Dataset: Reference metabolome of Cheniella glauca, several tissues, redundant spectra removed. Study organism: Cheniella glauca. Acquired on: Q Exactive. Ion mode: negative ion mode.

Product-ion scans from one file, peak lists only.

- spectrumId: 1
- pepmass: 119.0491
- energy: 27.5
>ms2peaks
50.0022; 4.10
64.0179; 1.10
65.0132; 7.80
65.9972; 8.50
68.0129; 3.50
77.0134; 2.20
79.0290; 2.60
91.0288; 5.80
91.0541; 1.30
92.0129; 5.10
92.0242; 1.40
93.0082; 3.50
93.0333; 4.50
119.0491; 100.00
END

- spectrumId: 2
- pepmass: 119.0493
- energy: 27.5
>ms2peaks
50.0022; 2.40
64.0180; 1.70
65.0132; 10.50
65.9972; 6.00
68.0129; 3.20
70.0286; 0.70
77.0132; 3.20
79.0291; 1.50
91.0289; 5.50
91.0540; 1.10
92.0129; 4.60
92.0243; 3.50
92.0327; 0.90
93.0082; 4.10
93.0333; 5.20
104.0255; 0.80
111.9791; 0.70
119.0490; 100.00
END

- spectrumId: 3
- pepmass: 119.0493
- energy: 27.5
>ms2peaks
50.0023; 3.50
59.0125; 1.10
64.0178; 1.60
65.0132; 15.41
65.9972; 7.80
67.0288; 0.80
68.0128; 3.20
70.0287; 0.90
71.0125; 0.90
77.0133; 3.80
79.0290; 1.00
91.0290; 4.80
91.0543; 1.40
92.0130; 4.30
92.0243; 4.90
93.0080; 4.20
93.0333; 4.90
93.0447; 0.70
101.0388; 1.60
117.0337; 1.20
119.0490; 100.00
END

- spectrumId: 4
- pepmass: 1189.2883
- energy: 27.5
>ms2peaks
151.0027; 9.40
178.9977; 6.60
255.0295; 11.90
271.0244; 21.50
300.0272; 52.00
301.0348; 50.39
447.0928; 100.00
448.0960; 7.70
591.1352; 11.40
END

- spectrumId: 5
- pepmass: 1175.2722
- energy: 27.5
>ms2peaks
139.0026; 6.60
151.0026; 10.50
165.9898; 8.20
178.9978; 8.20
243.0299; 5.20
255.0295; 8.60
271.0246; 22.20
287.0199; 11.30
299.0195; 5.60
300.0273; 32.40
301.0348; 30.10
315.0147; 7.50
316.0220; 41.41
317.0297; 45.80
447.0930; 67.58
449.0688; 6.00
463.0879; 100.00
464.0914; 4.80
595.1293; 16.30
END

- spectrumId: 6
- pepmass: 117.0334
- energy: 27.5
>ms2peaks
59.0125; 6.40
64.0177; 7.50
65.0132; 22.30
66.0082; 6.40
71.0127; 9.40
71.0489; 11.60
73.0282; 100.00
90.0085; 60.01
90.0165; 8.60
91.0288; 23.71
99.0076; 7.80
99.9246; 33.91
117.0335; 75.10
END

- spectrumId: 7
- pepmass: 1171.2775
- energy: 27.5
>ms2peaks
151.0027; 13.00
178.9977; 6.40
243.0295; 4.50
255.0296; 15.41
271.0246; 30.10
300.0273; 66.11
301.0348; 61.52
447.0927; 100.00
448.0961; 6.30
591.1353; 5.40
END

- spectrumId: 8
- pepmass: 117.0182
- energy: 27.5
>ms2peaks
73.0281; 100.00
99.0076; 8.90
117.0183; 13.00
END

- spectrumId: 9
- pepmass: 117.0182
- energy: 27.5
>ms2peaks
73.0282; 100.00
74.0315; 4.00
99.0076; 8.80
117.0182; 11.20
END

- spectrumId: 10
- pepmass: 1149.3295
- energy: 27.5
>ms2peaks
107.0127; 4.20
123.0076; 6.50
125.0233; 16.30
151.0027; 6.00
169.0133; 24.19
211.0239; 4.60
243.0297; 6.20
255.0295; 14.90
271.0234; 31.91
300.0273; 55.91
301.0323; 5.40
313.0563; 10.40
553.1923; 100.00
554.1951; 7.70
595.1299; 60.69
END

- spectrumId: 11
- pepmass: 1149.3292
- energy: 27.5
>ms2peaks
101.0232; 4.00
125.0234; 5.60
169.0134; 5.80
207.1020; 7.70
387.1660; 28.81
479.1559; 4.80
539.1766; 100.00
540.1799; 6.00
END

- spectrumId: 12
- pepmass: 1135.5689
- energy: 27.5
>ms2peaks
83.0125; 7.60
125.0234; 38.50
137.0235; 26.49
146.0364; 14.20
164.0106; 9.00
165.0185; 20.70
167.0345; 9.20
174.0313; 7.20
255.2324; 14.60
271.1339; 18.10
313.1445; 7.40
325.1441; 8.50
337.1446; 7.90
419.1871; 13.20
967.5257; 11.50
979.5226; 8.00
991.5279; 10.00
997.5406; 8.30
1073.5674; 18.20
1117.5577; 100.00
1118.5581; 17.60
1135.5688; 69.29
END

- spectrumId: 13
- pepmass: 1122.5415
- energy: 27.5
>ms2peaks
78.9577; 34.59
152.9948; 7.80
224.0687; 7.50
245.0427; 5.30
255.2325; 100.00
480.3091; 48.51
481.2560; 6.50
1122.5414; 31.69
END

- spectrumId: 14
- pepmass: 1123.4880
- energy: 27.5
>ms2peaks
78.9577; 72.41
152.9949; 56.01
168.0422; 4.20
171.0055; 17.00
224.0687; 7.90
245.0429; 64.21
253.2170; 33.20
255.2327; 100.00
256.2361; 22.40
480.3094; 34.69
481.2563; 81.20
481.3141; 9.60
482.2601; 4.20
END

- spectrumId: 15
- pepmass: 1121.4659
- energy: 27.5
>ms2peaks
103.0025; 3.60
146.0365; 4.40
159.0442; 2.80
175.0392; 4.40
176.0472; 3.00
188.0471; 3.50
190.0627; 7.30
200.0472; 3.60
209.1176; 7.10
271.1338; 7.10
283.1342; 6.50
299.1281; 2.90
301.1446; 6.70
313.1440; 3.70
315.1600; 19.40
325.1443; 6.70
329.1403; 3.30
333.1709; 5.80
343.1555; 4.30
999.4456; 5.20
1089.4396; 6.40
1121.4655; 100.00
END

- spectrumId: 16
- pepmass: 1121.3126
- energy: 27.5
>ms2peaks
107.0126; 5.90
123.0076; 6.20
125.0232; 28.81
151.0026; 6.30
169.0132; 45.70
300.0272; 5.10
313.0562; 18.80
447.0928; 4.00
673.2126; 100.00
674.2158; 7.90
END

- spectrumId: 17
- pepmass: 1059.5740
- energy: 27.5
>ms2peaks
87.0076; 11.20
89.0232; 6.80
97.0282; 4.80
101.0230; 7.80
111.0803; 6.70
113.0234; 5.20
115.0024; 9.40
169.1224; 4.40
175.0240; 24.50
197.1176; 35.40
211.1330; 7.20
291.1960; 20.30
309.2069; 100.00
310.2089; 6.80
397.1346; 23.40
415.1454; 18.10
689.3458; 6.30
707.3528; 9.90
END

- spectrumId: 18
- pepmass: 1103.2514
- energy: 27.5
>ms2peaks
107.0126; 5.10
119.0491; 33.40
123.0077; 4.30
125.0233; 24.10
151.0027; 7.10
163.0391; 17.60
169.0133; 43.80
243.0291; 4.00
255.0296; 11.30
271.0246; 24.60
300.0273; 49.39
301.0340; 6.30
313.0564; 33.01
477.1035; 100.00
478.1073; 4.30
625.1403; 34.69
END

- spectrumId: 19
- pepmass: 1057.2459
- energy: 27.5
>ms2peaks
151.0026; 6.90
178.9976; 4.30
243.0295; 6.40
255.0294; 17.10
271.0245; 39.79
300.0271; 75.88
301.0345; 28.30
316.0219; 7.10
463.0877; 100.00
464.0909; 6.60
END

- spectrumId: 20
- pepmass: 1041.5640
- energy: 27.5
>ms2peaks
89.0231; 12.00
97.0284; 4.90
101.0231; 11.90
113.0232; 8.10
125.0958; 4.10
163.1115; 5.00
185.1171; 4.20
191.1435; 6.30
195.1387; 5.50
209.1178; 9.80
211.1331; 6.80
223.1334; 4.20
235.0816; 4.20
245.1905; 10.60
275.2025; 5.70
289.1808; 44.70
293.2122; 100.00
294.2157; 5.40
307.1914; 47.71
397.1344; 38.70
415.1445; 18.70
981.5377; 4.40
END

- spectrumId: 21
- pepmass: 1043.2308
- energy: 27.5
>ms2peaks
151.0027; 7.90
178.9977; 4.70
243.0294; 4.90
255.0295; 14.00
271.0245; 29.91
300.0273; 71.58
301.0347; 39.11
447.0930; 10.90
463.0879; 100.00
464.0911; 8.00
END

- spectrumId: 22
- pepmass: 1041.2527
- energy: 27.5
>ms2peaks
151.0027; 7.80
227.0343; 20.30
255.0294; 33.11
271.0245; 17.40
284.0324; 26.61
285.0394; 7.30
299.0194; 6.80
300.0271; 34.20
301.0347; 30.30
447.0929; 100.00
448.0967; 6.30
593.1490; 4.10
END

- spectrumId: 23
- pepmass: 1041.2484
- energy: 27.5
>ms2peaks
151.0027; 13.70
178.9977; 7.20
243.0295; 5.60
255.0296; 17.80
271.0245; 33.30
272.0285; 6.10
300.0272; 67.19
301.0343; 63.18
302.0370; 12.00
447.0927; 100.00
448.0963; 22.90
449.0984; 10.00
END

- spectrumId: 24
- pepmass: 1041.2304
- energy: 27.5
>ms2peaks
109.0283; 13.79
123.0441; 9.70
125.0233; 100.00
137.0233; 22.00
151.0029; 9.30
151.0393; 8.20
161.0234; 22.09
203.0707; 8.60
243.0294; 9.10
245.0817; 13.40
255.0294; 25.61
271.0246; 47.51
287.0560; 16.00
289.0717; 68.70
299.0554; 7.10
300.0273; 81.98
301.0347; 31.01
407.0768; 52.49
425.0876; 68.90
451.1031; 16.60
463.0880; 79.79
577.1347; 52.20
END

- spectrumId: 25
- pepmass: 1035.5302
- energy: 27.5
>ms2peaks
89.0231; 5.80
101.0232; 4.70
111.0807; 4.50
125.0232; 5.20
197.1172; 24.10
211.1332; 6.50
291.1967; 16.00
309.2069; 100.00
310.2094; 6.30
397.1347; 23.40
415.1450; 13.79
689.3387; 9.20
707.3494; 10.70
999.5486; 4.70
1035.5288; 44.41
END

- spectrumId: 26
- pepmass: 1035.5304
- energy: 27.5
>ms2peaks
89.0229; 4.60
101.0230; 4.30
113.0231; 4.00
116.9273; 26.20
197.1177; 22.80
211.1331; 4.80
291.1965; 13.31
309.2069; 100.00
310.2100; 5.30
397.1345; 23.90
415.1448; 10.70
689.3433; 7.30
707.3496; 14.40
999.5574; 9.60
1035.5288; 50.29
END

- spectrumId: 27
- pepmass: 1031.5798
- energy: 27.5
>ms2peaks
89.0231; 8.50
96.9588; 18.40
97.0645; 4.80
101.0230; 8.60
111.0803; 4.20
113.0233; 5.00
116.9273; 8.40
171.1017; 13.60
193.1226; 8.60
197.1176; 18.60
211.1335; 6.00
225.1490; 11.70
243.1595; 4.80
291.1966; 12.20
309.2069; 50.00
341.2328; 100.00
342.2368; 6.10
397.1348; 22.30
415.1457; 16.80
633.4375; 4.40
707.3521; 4.30
739.3718; 4.60
END

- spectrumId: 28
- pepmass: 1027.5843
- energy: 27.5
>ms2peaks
71.0124; 12.81
89.0231; 13.60
97.0283; 4.30
101.0230; 11.50
111.0804; 8.10
113.0232; 8.90
116.9274; 4.60
119.0339; 4.90
125.0232; 5.90
161.0447; 5.40
179.0553; 5.30
197.1176; 37.60
211.1331; 7.10
235.0821; 5.60
277.2171; 46.41
291.1966; 22.00
309.2068; 100.00
310.2119; 5.80
379.1244; 5.50
397.1346; 48.00
415.1455; 16.10
707.3452; 4.80
END

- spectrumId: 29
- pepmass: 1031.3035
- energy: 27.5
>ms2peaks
107.0127; 4.30
119.0491; 27.20
123.0076; 5.90
125.0233; 24.00
151.0027; 4.30
163.0391; 11.70
169.0133; 34.69
313.0564; 18.30
477.1033; 100.00
478.1068; 6.80
553.1923; 18.70
END

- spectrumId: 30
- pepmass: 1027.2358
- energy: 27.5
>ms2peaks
151.0026; 5.90
243.0296; 7.10
255.0295; 18.90
271.0245; 41.70
300.0272; 100.00
301.0340; 26.49
433.0770; 86.52
434.0801; 6.90
447.0928; 8.90
END
